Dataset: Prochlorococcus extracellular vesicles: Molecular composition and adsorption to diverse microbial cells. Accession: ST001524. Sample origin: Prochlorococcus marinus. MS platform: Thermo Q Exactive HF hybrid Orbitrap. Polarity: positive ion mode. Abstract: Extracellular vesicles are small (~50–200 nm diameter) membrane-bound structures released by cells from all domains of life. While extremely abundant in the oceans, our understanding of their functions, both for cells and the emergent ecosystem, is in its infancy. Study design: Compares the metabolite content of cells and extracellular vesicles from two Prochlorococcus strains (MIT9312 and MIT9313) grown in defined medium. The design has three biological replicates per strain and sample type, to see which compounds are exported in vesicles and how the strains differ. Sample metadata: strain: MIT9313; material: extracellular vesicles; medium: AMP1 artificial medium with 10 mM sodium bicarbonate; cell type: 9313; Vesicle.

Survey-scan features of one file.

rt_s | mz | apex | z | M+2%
626 | 177.965 | 7.0e4 | - | -
626 | 308.866 | 6.2e4 | - | -
626 | 203.043 | 5.6e4 | - | -
626 | 179.962 | 5.2e4 | - | -
626 | 219.891 | 4.3e4 | - | -
626 | 218.037 | 4.0e4 | - | -
626 | 223.033 | 4.0e4 | - | -
626 | 305.907 | 3.8e4 | - | -
626 | 354.888 | 3.8e4 | - | -
627 | 257.990 | 2.5e5 | 1 | 80
627 | 214.191 | 1.2e5 | - | -
627 | 276.919 | 5.9e4 | - | -
627 | 311.068 | 5.6e4 | - | -
627 | 164.126 | 4.7e4 | - | -
627 | 258.218 | 4.2e4 | - | -
627 | 161.014 | 4.1e4 | - | -
627 | 275.853 | 3.8e4 | - | -
628 | 178.123 | 2.8e5 | - | -
628 | 241.025 | 8.3e4 | - | -
628 | 256.988 | 6.7e4 | - | -
628 | 261.984 | 5.7e4 | - | -
628 | 82.946 | 5.3e4 | - | -
628 | 251.991 | 4.8e4 | - | -
628 | 203.036 | 4.7e4 | - | -
628 | 274.922 | 4.4e4 | - | -
628 | 258.984 | 4.4e4 | - | -
628 | 128.071 | 4.0e4 | - | -
629 | 198.997 | 1.8e5 | - | -
629 | 94.546 | 1.5e5 | - | -
629 | 273.967 | 6.9e4 | - | -
630 | 148.097 | 1.6e5 | - | -
630 | 202.180 | 6.1e4 | - | -
630 | 258.953 | 5.9e4 | - | -
630 | 275.964 | 4.4e4 | - | -
630 | 126.078 | 4.4e4 | - | -
631 | 240.023 | 4.2e5 | - | -
631 | 234.077 | 2.5e5 | - | -
631 | 242.021 | 2.4e5 | - | -
631 | 180.999 | 1.7e5 | - | -
631 | 214.975 | 1.4e5 | - | -
631 | 200.994 | 1.2e5 | - | -
631 | 235.143 | 8.5e4 | - | -
631 | 256.001 | 8.3e4 | - | -
631 | 182.996 | 7.2e4 | - | -
631 | 143.120 | 7.1e4 | - | -
631 | 256.955 | 6.9e4 | - | -
631 | 216.972 | 6.6e4 | - | -
631 | 244.984 | 5.0e4 | - | -
631 | 271.931 | 4.8e4 | - | -
631 | 292.023 | 4.7e4 | - | -
631 | 244.018 | 4.7e4 | - | -
631 | 410.939 | 4.5e4 | - | -
631 | 278.963 | 4.4e4 | - | -
631 | 272.933 | 4.4e4 | - | -
631 | 163.123 | 4.0e4 | - | -
631 | 149.112 | 3.8e4 | - | -
631 | 286.977 | 3.7e4 | - | -
632 | 165.063 | 1.2e5 | - | -
632 | 237.955 | 8.2e4 | - | -
632 | 255.954 | 6.9e4 | - | -
632 | 257.951 | 5.7e4 | - | -
632 | 277.088 | 4.2e4 | - | -
632 | 199.998 | 3.8e4 | - | -
633 | 193.063 | 1.1e5 | - | -
633 | 240.986 | 8.2e4 | - | -
633 | 313.995 | 8.0e4 | - | -
633 | 169.074 | 6.9e4 | - | -
633 | 150.113 | 4.7e4 | - | -
633 | 196.977 | 4.4e4 | - | -
634 | 165.071 | 4.2e5 | - | -
634 | 167.154 | 5.4e4 | - | -
634 | 242.987 | 4.9e4 | - | -
635 | 254.967 | 7.1e4 | - | -
635 | 276.093 | 4.6e4 | - | -
635 | 239.952 | 4.0e4 | - | -
635 | 103.098 | 3.9e4 | - | -
637 | 187.144 | 6.6e4 | - | -
637 | 250.051 | 6.1e4 | - | -
637 | 187.108 | 4.8e4 | - | -
637 | 153.114 | 4.0e4 | - | -
637 | 173.082 | 3.9e4 | - | -
638 | 104.082 | 4.7e4 | - | -
638 | 168.025 | 4.2e4 | - | -
638 | 88.088 | 3.8e4 | - | -
639 | 172.116 | 3.2e5 | - | -
640 | 105.074 | 9.5e4 | - | -
640 | 204.910 | 3.8e4 | - | -
641 | 367.094 | 3.4e5 | - | -
641 | 275.091 | 2.4e5 | - | -
641 | 309.041 | 1.8e5 | - | -
641 | 194.059 | 1.5e5 | - | -
641 | 170.129 | 7.1e4 | - | -
641 | 245.186 | 5.9e4 | - | -
641 | 185.077 | 5.1e4 | - | -
641 | 186.961 | 3.7e4 | - | -
642 | 165.063 | 1.6e5 | - | -
642 | 183.160 | 1.3e5 | - | -
642 | 230.140 | 6.7e4 | - | -
642 | 186.124 | 5.7e4 | - | -
642 | 156.042 | 5.4e4 | - | -
643 | 115.123 | 3.1e5 | - | -
643 | 130.123 | 2.2e5 | - | -
643 | 449.147 | 2.0e5 | - | -
643 | 105.043 | 1.4e5 | - | -
643 | 234.070 | 1.1e5 | - | -
643 | 130.047 | 3.5e5 | - | -
643 | 171.074 | 6.6e4 | - | -
645 | 87.092 | 5.1e5 | - | -
645 | 138.027 | 1.0e5 | - | -
645 | 113.108 | 9.3e4 | - | -
646 | 106.087 | 1.9e5 | - | -
646 | 152.036 | 1.3e5 | - | -
646 | 226.103 | 6.6e4 | - | -
646 | 333.082 | 6.1e4 | - | -
646 | 209.026 | 4.5e4 | - | -
646 | 236.128 | 4.3e4 | - | -
647 | 167.013 | 2.0e5 | - | -
647 | 209.052 | 1.6e5 | - | -
647 | 227.018 | 1.1e5 | - | -
647 | 274.057 | 7.9e4 | - | -
647 | 179.997 | 5.8e4 | - | -
647 | 146.118 | 4.3e4 | - | -
647 | 244.191 | 3.9e4 | - | -
648 | 166.082 | 1.5e5 | - | -
648 | 195.032 | 6.0e4 | - | -
648 | 319.937 | 4.2e4 | - | -
648 | 143.114 | 4.2e4 | - | -
648 | 285.030 | 4.0e4 | - | -
650 | 133.105 | 1.4e5 | - | -
650 | 354.051 | 5.4e4 | - | -
650 | 224.073 | 4.8e4 | - | -
650 | 346.950 | 4.3e4 | - | -
650 | 282.030 | 4.3e4 | - | -
650 | 207.059 | 4.3e4 | - | -
650 | 167.061 | 4.3e4 | - | -
650 | 266.084 | 4.3e4 | - | -
650 | 454.961 | 4.0e4 | - | -
651 | 221.023 | 5.1e5 | - | -
651 | 183.029 | 4.5e5 | - | -
651 | 239.021 | 4.3e5 | - | -
651 | 169.046 | 6.5e4 | - | -
651 | 350.017 | 5.3e4 | - | -
651 | 352.981 | 5.1e4 | - | -
651 | 224.988 | 3.7e4 | - | -
652 | 201.039 | 3.1e5 | - | -
652 | 238.989 | 1.8e5 | - | -
652 | 241.019 | 1.8e5 | - | -
652 | 328.978 | 5.1e4 | - | -
652 | 523.896 | 4.1e4 | - | -
652 | 244.935 | 3.8e4 | - | -
653 | 200.176 | 4.4e4 | - | -
654 | 225.021 | 3.8e5 | - | -
654 | 200.042 | 2.8e5 | - | -
654 | 269.011 | 2.0e5 | - | -
654 | 94.547 | 1.0e5 | - | -
654 | 339.345 | 3.9e4 | - | -
654 | 207.992 | 3.8e4 | - | -
655 | 254.999 | 4.8e4 | - | -
655 | 153.102 | 4.4e4 | - | -
656 | 437.997 | 8.5e4 | - | -
656 | 239.964 | 6.0e4 | - | -
656 | 255.962 | 4.9e4 | - | -
656 | 498.951 | 4.6e4 | - | -
656 | 396.970 | 4.4e4 | - | -
656 | 439.995 | 4.0e4 | - | -
656 | 396.037 | 3.9e4 | - | -
657 | 167.068 | 2.7e5 | - | -
657 | 208.039 | 1.5e5 | - | -
657 | 259.008 | 8.9e4 | - | -
657 | 394.007 | 5.9e4 | - | -
657 | 218.955 | 5.1e4 | - | -
657 | 438.998 | 4.4e4 | - | -
658 | 157.074 | 5.0e5 | 1 | -
658 | 165.064 | 1.6e5 | - | -
658 | 111.069 | 1.3e5 | - | -
658 | 225.030 | 5.6e4 | - | -
659 | 101.116 | 7.5e4 | - | -
659 | 164.034 | 5.9e4 | - | -
659 | 281.945 | 4.3e4 | - | -
659 | 167.061 | 4.1e4 | - | -
660 | 96.081 | 4.6e4 | - | -
660 | 139.050 | 4.2e4 | - | -
661 | 226.211 | 4.0e4 | - | -
662 | 313.044 | 5.4e4 | - | -
662 | 196.062 | 2.3e5 | - | -
662 | 115.061 | 5.2e4 | - | -
662 | 193.134 | 4.0e4 | - | -
663 | 238.123 | 3.4e5 | 1 | 16
663 | 271.064 | 9.9e4 | - | -
663 | 270.031 | 6.5e4 | - | -
664 | 197.096 | 4.6e5 | 1 | 16
664 | 165.071 | 4.4e5 | - | -
664 | 255.087 | 2.2e5 | 1 | 31
664 | 254.053 | 1.6e5 | 1 | 27
664 | 244.264 | 1.6e5 | - | -
664 | 195.028 | 1.1e5 | - | -
664 | 343.054 | 8.2e4 | - | -
664 | 587.454 | 7.1e4 | - | -
664 | 134.101 | 6.6e4 | - | -
664 | 157.097 | 5.9e4 | - | -
664 | 140.057 | 5.3e4 | - | -
664 | 276.029 | 4.0e4 | - | -
665 | 142.111 | 5.1e5 | - | -
665 | 391.094 | 1.6e5 | - | -
665 | 313.077 | 5.1e4 | - | -
665 | 156.991 | 4.5e4 | - | -
665 | 343.067 | 4.4e4 | - | -
665 | 103.098 | 4.2e4 | - | -
666 | 225.207 | 2.5e5 | - | -
666 | 272.295 | 6.2e4 | - | -
666 | 531.200 | 4.1e4 | - | -
667 | 285.030 | 4.8e4 | - | -
667 | 180.113 | 3.8e4 | - | -
668 | 291.069 | 4.1e4 | - | -
668 | 169.109 | 3.8e4 | - | -
670 | 353.936 | 8.3e4 | - | -
670 | 313.996 | 6.4e4 | - | -
670 | 171.088 | 5.7e4 | - | -
670 | 186.222 | 5.6e4 | - | -
670 | 141.085 | 4.4e4 | - | -
671 | 241.155 | 5.3e4 | - | -
671 | 282.030 | 4.0e4 | - | -
671 | 452.147 | 3.9e4 | - | -
672 | 251.223 | 4.1e4 | - | -
672 | 140.682 | 3.8e4 | - | -
673 | 266.223 | 1.3e5 | - | -
673 | 373.093 | 9.1e4 | - | -
673 | 252.144 | 7.7e4 | - | -
673 | 272.970 | 4.7e4 | - | -
673 | 167.061 | 4.6e4 | - | -
674 | 147.113 | 7.5e4 | - | -
674 | 178.109 | 4.7e4 | - | -
674 | 159.113 | 4.2e4 | - | -
674 | 188.093 | 4.0e4 | - | -
676 | 94.546 | 1.3e5 | - | -
676 | 123.007 | 5.9e4 | - | -
677 | 143.120 | 7.7e4 | - | -
677 | 132.077 | 4.9e4 | - | -
679 | 400.244 | 3.9e4 | - | -
680 | 333.027 | 4.0e4 | - | -
681 | 144.928 | 8.1e4 | - | -
681 | 415.211 | 4.1e4 | - | -
682 | 103.132 | 3.8e4 | - | -
684 | 88.051 | 2.5e5 | - | -
684 | 167.061 | 4.1e4 | - | -
685 | 95.061 | 4.8e5 | - | -
685 | 131.118 | 3.2e5 | - | -
686 | 142.119 | 9.7e4 | - | -
686 | 172.108 | 4.3e4 | - | -
687 | 359.139 | 3.7e4 | - | -
688 | 91.051 | 4.5e4 | - | -
688 | 220.170 | 4.0e4 | - | -
689 | 144.081 | 4.1e4 | - | -
690 | 171.185 | 7.4e4 | - | -
690 | 192.138 | 5.0e4 | - | -
691 | 812.140 | 1.2e5 | 1 | -
692 | 129.102 | 9.2e4 | - | -
692 | 280.984 | 4.8e4 | - | -
692 | 223.053 | 4.7e4 | - | -
692 | 296.046 | 4.6e4 | - | -
693 | 120.091 | 3.7e4 | - | -
694 | 104.107 | 1.9e5 | - | -
694 | 113.082 | 7.5e4 | - | -
696 | 167.061 | 4.6e4 | - | -
696 | 194.104 | 3.9e4 | - | -
698 | 220.990 | 7.8e4 | - | -
698 | 180.062 | 4.2e4 | - | -
698 | 93.022 | 4.2e4 | - | -
699 | 207.073 | 3.9e4 | - | -
700 | 158.154 | 1.1e5 | - | -
700 | 140.004 | 6.5e4 | - | -
700 | 181.040 | 5.2e4 | - | -
701 | 452.147 | 3.7e4 | - | -
702 | 121.076 | 4.3e4 | - | -
704 | 245.201 | 5.7e4 | - | -
704 | 211.181 | 5.3e4 | - | -
705 | 146.093 | 1.3e5 | - | -
705 | 124.038 | 6.7e4 | - | -
705 | 328.978 | 4.9e4 | - | -
705 | 261.998 | 3.8e4 | - | -
706 | 91.055 | 7.3e4 | - | -
707 | 115.557 | 1.1e5 | - | -
708 | 189.062 | 8.1e4 | - | -
708 | 203.956 | 5.8e4 | - | -
708 | 295.978 | 4.1e4 | - | -
709 | 183.073 | 1.3e5 | - | -
709 | 224.073 | 4.5e4 | - | -
710 | 167.061 | 4.8e4 | - | -
710 | 288.290 | 3.7e4 | - | -
713 | 340.969 | 3.9e4 | - | -
714 | 186.944 | 1.5e5 | - | -
714 | 267.976 | 8.4e4 | - | -
714 | 282.030 | 3.7e4 | - | -
715 | 126.078 | 5.4e4 | - | -
715 | 523.896 | 4.7e4 | - | -
716 | 307.956 | 3.8e4 | - | -
717 | 438.998 | 4.8e4 | - | -
717 | 153.113 | 3.8e4 | - | -
718 | 179.126 | 1.3e5 | - | -
719 | 161.999 | 1.4e5 | - | -
722 | 179.010 | 6.3e4 | - | -
722 | 222.024 | 1.3e5 | - | -
722 | 195.032 | 6.3e4 | - | -
722 | 226.937 | 3.9e4 | - | -
722 | 432.238 | 3.8e4 | - | -
723 | 239.985 | 1.8e5 | - | -
723 | 165.064 | 1.5e5 | - | -
723 | 302.925 | 7.1e4 | - | -
723 | 124.076 | 4.0e4 | - | -
724 | 128.954 | 4.6e5 | - | -
724 | 186.160 | 1.4e5 | - | -
724 | 80.948 | 4.9e4 | - | -
725 | 157.028 | 1.2e5 | - | -
725 | 196.017 | 7.8e4 | - | -
725 | 140.067 | 7.6e4 | - | -
725 | 284.927 | 4.8e4 | - | -
725 | 225.984 | 4.2e4 | - | -
725 | 454.961 | 3.8e4 | - | -
726 | 346.950 | 4.3e4 | - | -
727 | 184.037 | 7.2e4 | - | -
728 | 107.061 | 3.7e4 | - | -
729 | 271.008 | 5.6e4 | - | -
729 | 350.017 | 3.9e4 | - | -
729 | 246.031 | 3.8e4 | - | -
730 | 94.547 | 8.0e4 | - | -
731 | 318.112 | 1.2e5 | - | -
732 | 193.066 | 4.2e4 | - | -
732 | 216.086 | 3.8e4 | - | -
733 | 359.139 | 4.7e4 | - | -
734 | 95.044 | 1.9e5 | - | -
735 | 119.082 | 5.4e5 | - | -
735 | 130.098 | 1.3e5 | - | -
735 | 86.097 | 4.0e4 | - | -
735 | 214.166 | 3.9e4 | - | -
736 | 101.108 | 3.0e5 | - | -
736 | 144.081 | 4.2e4 | - | -
737 | 206.077 | 7.7e4 | - | -
737 | 115.060 | 6.8e4 | - | -
738 | 226.047 | 1.4e5 | - | -
738 | 307.054 | 6.6e4 | - | -
738 | 243.059 | 4.9e4 | - | -
739 | 227.081 | 3.3e5 | 1 | 15
739 | 142.054 | 5.8e4 | - | -
739 | 248.029 | 5.7e4 | - | -
739 | 283.039 | 5.1e4 | - | -
739 | 165.051 | 1.4e5 | - | -
739 | 267.061 | 8.0e4 | - | -
739 | 268.250 | 5.2e4 | - | -
739 | 83.015 | 4.2e4 | - | -
741 | 173.031 | 1.6e5 | - | -
741 | 277.053 | 1.5e5 | - | -
741 | 315.999 | 4.7e4 | - | -
742 | 167.061 | 4.9e4 | - | -
742 | 258.009 | 4.4e4 | - | -
742 | 162.103 | 4.1e4 | - | -
743 | 285.030 | 3.8e4 | - | -
744 | 128.118 | 4.9e5 | - | -
744 | 165.064 | 1.6e5 | - | -
744 | 86.080 | 3.9e4 | - | -
745 | 254.198 | 5.6e4 | - | -
745 | 181.052 | 5.5e4 | - | -
745 | 251.991 | 4.3e4 | - | -
746 | 218.955 | 6.1e4 | - | -
746 | 139.062 | 3.9e4 | - | -
746 | 432.238 | 3.8e4 | - | -
747 | 150.051 | 6.8e4 | - | -
747 | 163.123 | 4.1e4 | - | -
748 | 140.021 | 1.7e5 | - | -
748 | 143.011 | 9.5e4 | - | -
749 | 142.119 | 8.9e4 | - | -
750 | 103.051 | 4.9e4 | - | -
750 | 117.070 | 3.8e4 | - | -
750 | 684.203 | 3.8e4 | - | -
752 | 223.021 | 1.5e5 | - | -
752 | 167.061 | 4.1e4 | - | -
752 | 128.071 | 3.8e4 | - | -
753 | 120.973 | 1.6e5 | - | -
753 | 261.946 | 8.0e4 | - | -
754 | 94.546 | 1.5e5 | - | -
754 | 165.064 | 1.2e5 | - | -
754 | 184.075 | 8.4e4 | - | -
755 | 255.962 | 6.3e4 | - | -
755 | 156.113 | 4.6e4 | - | -
755 | 110.009 | 3.8e4 | - | -
755 | 235.967 | 3.7e4 | - | -
756 | 103.132 | 4.4e4 | - | -
756 | 247.960 | 3.8e4 | - | -
757 | 154.990 | 1.1e5 | - | -
757 | 498.951 | 5.1e4 | - | -
757 | 340.970 | 5.0e4 | - | -
757 | 339.935 | 4.7e4 | - | -
757 | 186.961 | 4.2e4 | - | -
758 | 179.054 | 4.3e5 | - | -
758 | 236.953 | 1.6e5 | - | -
758 | 240.998 | 8.6e4 | - | -
758 | 244.935 | 5.3e4 | - | -
758 | 319.937 | 5.1e4 | - | -
758 | 169.109 | 3.9e4 | - | -
758 | 313.000 | 3.5e5 | 1 | 29
758 | 165.064 | 1.6e5 | - | -
